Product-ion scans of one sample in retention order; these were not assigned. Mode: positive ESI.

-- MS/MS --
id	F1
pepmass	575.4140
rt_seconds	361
575.4144:100
395.3659:11
413.3787:9
573.3629:3
414.3878:3
396.3730:3
353.3230:2
159.1163:2
145.0993:2
173.1346:2
151.0766:2

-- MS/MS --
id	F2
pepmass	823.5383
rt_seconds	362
823.5372:100
255.2274:1

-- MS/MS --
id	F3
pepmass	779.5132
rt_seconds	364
779.5131:100
255.2327:1

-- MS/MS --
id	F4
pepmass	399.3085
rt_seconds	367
399.3083:100
115.9628:12
117.9621:7
133.9741:4
311.2960:3
131.9740:2
373.9626:2
119.9592:2
126.9677:2
76.9341:2
283.2565:2
397.2582:2
339.1089:2

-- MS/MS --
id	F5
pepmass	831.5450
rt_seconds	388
831.5468:100
575.5134:4

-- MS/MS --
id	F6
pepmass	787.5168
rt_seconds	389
787.5176:100
486.2631:3

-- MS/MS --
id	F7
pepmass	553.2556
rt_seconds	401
553.2580:100
550.6274:30
551.6335:19
419.1956:4
369.3413:3

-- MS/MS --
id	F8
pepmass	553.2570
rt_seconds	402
553.2552:100
550.6292:51
551.6353:21
420.1883:7
419.1829:6
184.8864:5
95.0863:4
369.3312:4
299.3604:3

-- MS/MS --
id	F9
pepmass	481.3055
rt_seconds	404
481.3040:100
283.2604:10
242.8485:7

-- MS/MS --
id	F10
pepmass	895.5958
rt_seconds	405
895.5979:100
283.2627:1

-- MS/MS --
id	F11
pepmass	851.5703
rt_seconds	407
851.5706:100
283.2605:1
284.2717:1

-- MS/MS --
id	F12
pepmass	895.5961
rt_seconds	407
895.5948:100
89.0582:3

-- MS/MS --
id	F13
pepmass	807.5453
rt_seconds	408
807.5436:100
805.5561:4
552.5322:1
184.0735:1
284.2666:1

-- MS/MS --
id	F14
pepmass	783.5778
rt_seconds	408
283.2636:100
355.2637:96
356.2667:27
357.2758:23
284.2649:18
358.2815:7
133.0850:6
780.5051:6
337.2516:5
184.0727:5
739.2342:5
729.5403:4
373.2791:4
712.5297:4

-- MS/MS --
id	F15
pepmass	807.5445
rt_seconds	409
807.5426:100
659.2830:2
729.2068:1
727.2122:1
660.2909:1
283.2640:1
747.2191:1
552.5375:1

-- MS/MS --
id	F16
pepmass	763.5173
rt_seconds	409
763.5176:100
739.2659:2
721.2543:2
124.0857:1
284.2679:1

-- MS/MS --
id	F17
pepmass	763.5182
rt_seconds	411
763.5187:100
464.2770:1
284.2657:1
739.2599:1

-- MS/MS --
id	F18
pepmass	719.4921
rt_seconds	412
719.4918:100

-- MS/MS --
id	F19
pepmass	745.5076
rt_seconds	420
745.5070:100
488.2852:1
311.2894:1
466.2941:1

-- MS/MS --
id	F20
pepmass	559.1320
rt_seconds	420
559.1306:100
184.8915:4
356.0726:3

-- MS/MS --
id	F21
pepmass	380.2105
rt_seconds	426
185.0108:100
199.0262:82
170.9953:78
189.0059:76
174.9902:50
199.0013:47
130.9997:44
184.9866:44
203.0202:43
153.0219:40
187.0060:37
167.0372:33
181.0529:32
172.9902:29

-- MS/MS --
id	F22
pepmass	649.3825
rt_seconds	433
649.3820:100
613.4092:58
614.4101:25
615.4185:4
238.9422:3
195.9190:3
85.0651:3

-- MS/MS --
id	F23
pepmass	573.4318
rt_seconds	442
573.4330:100
55.0339:7
184.8891:6
313.2741:5
571.3838:5

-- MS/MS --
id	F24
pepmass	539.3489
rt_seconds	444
539.3491:100
311.2926:11
497.2762:9
283.2676:5
496.2714:5
256.2682:4
309.2745:3

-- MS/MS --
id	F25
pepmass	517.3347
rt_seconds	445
517.3363:100
311.2927:8

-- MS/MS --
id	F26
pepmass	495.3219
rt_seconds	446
495.3209:100
311.2946:14
184.8860:5

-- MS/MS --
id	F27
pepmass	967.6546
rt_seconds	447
967.6528:100
311.2919:3
312.3105:2
963.7086:2
965.6501:1

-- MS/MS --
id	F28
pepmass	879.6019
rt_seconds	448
879.6017:100
877.5864:12
312.2904:1

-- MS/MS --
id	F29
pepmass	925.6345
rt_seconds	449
923.6274:100
922.0097:37
925.6326:16
923.0099:13

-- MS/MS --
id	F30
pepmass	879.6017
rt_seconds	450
879.6021:100
877.5860:14
311.2946:1

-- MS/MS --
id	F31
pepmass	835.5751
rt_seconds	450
835.5750:100
833.5569:1

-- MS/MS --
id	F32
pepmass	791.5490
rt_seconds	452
791.5500:100

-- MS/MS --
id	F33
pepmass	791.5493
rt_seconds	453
791.5493:100
789.5318:1

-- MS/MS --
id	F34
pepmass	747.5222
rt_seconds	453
747.5227:100
312.3010:1

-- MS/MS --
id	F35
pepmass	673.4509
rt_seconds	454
673.4518:100
671.5078:6

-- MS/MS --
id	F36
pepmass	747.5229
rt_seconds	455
747.5231:100

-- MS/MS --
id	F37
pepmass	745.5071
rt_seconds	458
745.5067:100
488.2822:2
466.3108:2
184.8887:1
308.2907:1
148.0040:1
425.2908:1

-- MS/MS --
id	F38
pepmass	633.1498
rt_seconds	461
633.1495:100
357.0653:6
355.0701:4
223.0643:4
281.0527:2
224.0637:2
301.0570:2
283.0506:2
285.0105:2
356.0740:2
286.0078:2
361.0317:2
287.0009:1
373.1037:1

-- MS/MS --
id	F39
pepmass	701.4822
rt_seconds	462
701.4819:100
311.2946:3
184.8908:2
284.8114:1

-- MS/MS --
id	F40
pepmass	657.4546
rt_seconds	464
657.4550:100
495.2660:2
439.2078:1
551.3269:1
655.4064:1
346.7958:1
162.9050:1

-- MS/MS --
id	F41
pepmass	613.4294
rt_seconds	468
613.4299:100
355.0675:7
283.2625:4
611.3989:3
356.0667:3
184.8837:3
199.0233:3
223.0633:2
284.2678:2

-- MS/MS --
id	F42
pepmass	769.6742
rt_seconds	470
769.6733:100
488.2773:38
179.0023:36
194.9970:23
148.0038:23
197.0154:18
464.2831:13
489.2811:12
164.9846:11
435.2813:10
213.0051:10
766.5190:10
181.0005:8
210.9867:8

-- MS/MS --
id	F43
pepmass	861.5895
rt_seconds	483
861.5908:100
559.5157:3

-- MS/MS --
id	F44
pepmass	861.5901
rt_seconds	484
861.5889:100
559.5099:4
80.9499:3
695.5184:3

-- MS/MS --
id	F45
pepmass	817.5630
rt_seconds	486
817.5650:100
559.5175:3
184.0740:3
199.1707:2
560.5125:1
638.6094:1

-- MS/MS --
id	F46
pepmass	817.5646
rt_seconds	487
817.5646:100
184.0746:3
814.3598:2
815.7372:2

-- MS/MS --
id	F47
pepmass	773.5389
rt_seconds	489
773.5391:100
770.6741:13
771.6747:9
488.2842:6
179.0025:5
148.0051:4
194.9978:4
769.6714:4
197.0126:3
229.0023:3
164.9862:3
489.2919:3
210.9920:2
213.0052:2

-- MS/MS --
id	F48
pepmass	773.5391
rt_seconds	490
773.5381:100
770.6766:26
771.6719:16
488.2790:13
769.6769:10
179.0012:9
194.9963:8
229.0013:7
164.9847:7
197.0097:6
148.0034:5
489.2834:4
213.0065:4
180.9819:4

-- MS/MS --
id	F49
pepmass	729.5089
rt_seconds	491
729.5128:100
685.4379:9
686.4385:4
184.8913:1
284.8129:1
82.9436:1

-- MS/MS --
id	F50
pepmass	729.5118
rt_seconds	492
729.5121:100
685.4415:6
686.4395:4
727.4748:2
727.9904:1
271.2412:1

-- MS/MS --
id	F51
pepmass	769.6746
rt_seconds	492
769.6733:100
179.0003:31
488.2802:27
194.9944:25
213.0072:22
229.0027:15
148.0053:15
489.2785:13
197.0105:13
464.2832:12
281.1068:11
210.9932:11
465.2868:10
196.0011:9

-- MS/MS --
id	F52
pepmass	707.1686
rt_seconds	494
707.1678:100
357.0697:6
356.0725:3
224.0609:3
355.0710:3
431.0800:3
358.0740:2
373.1027:2
223.0623:2
343.0159:2
299.0611:2
301.0612:2
534.5219:2
184.8854:2

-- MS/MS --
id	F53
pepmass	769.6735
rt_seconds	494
769.6748:100
179.0013:32
194.9941:30
488.2752:21
464.2820:15
229.0024:12
148.0053:12
197.0128:12
213.0092:12
180.9812:11
766.5058:11
435.2813:10
164.9867:9
214.9841:9

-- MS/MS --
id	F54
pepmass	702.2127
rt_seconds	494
355.0716:100
223.0638:42
356.0688:34
299.0624:32
371.1009:29
281.0506:26
359.0276:25
285.0093:23
429.0901:19
357.0665:15
266.9993:15
341.0221:14
149.0437:13
360.0312:12

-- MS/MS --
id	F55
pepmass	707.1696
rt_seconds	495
707.1677:100
357.0679:5
358.0702:3
356.0703:3
355.0710:3
361.0306:2
301.0580:2
299.0627:2
371.0970:2
285.0094:2
343.0123:2
223.0649:2
281.0522:1
536.5485:1

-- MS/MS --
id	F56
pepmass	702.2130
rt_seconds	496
355.0702:100
223.0638:54
299.0611:33
359.0287:31
356.0717:29
371.1042:27
341.0185:26
285.0101:24
266.9977:19
281.0543:18
225.0417:17
429.0873:16
357.0654:13
224.0661:12

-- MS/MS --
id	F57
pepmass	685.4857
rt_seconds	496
685.4866:100
355.0724:10
359.0311:6
285.0084:5
342.0153:4
356.0729:4
267.0012:4
223.0617:3
281.0518:3
429.0851:3
341.0179:3
431.0846:3
283.0504:2
371.0915:2

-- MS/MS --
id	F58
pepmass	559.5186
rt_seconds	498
559.5212:100
283.2641:43
124.1122:25
557.4338:16
284.2708:13
184.8907:8
342.7768:7
284.8165:6
158.9634:6
80.9467:5

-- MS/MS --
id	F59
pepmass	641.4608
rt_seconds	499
641.4609:100
311.2953:19
283.2701:7
284.8139:6
184.8863:5
638.6071:5
284.2681:5

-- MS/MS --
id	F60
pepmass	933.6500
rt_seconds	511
933.6471:100
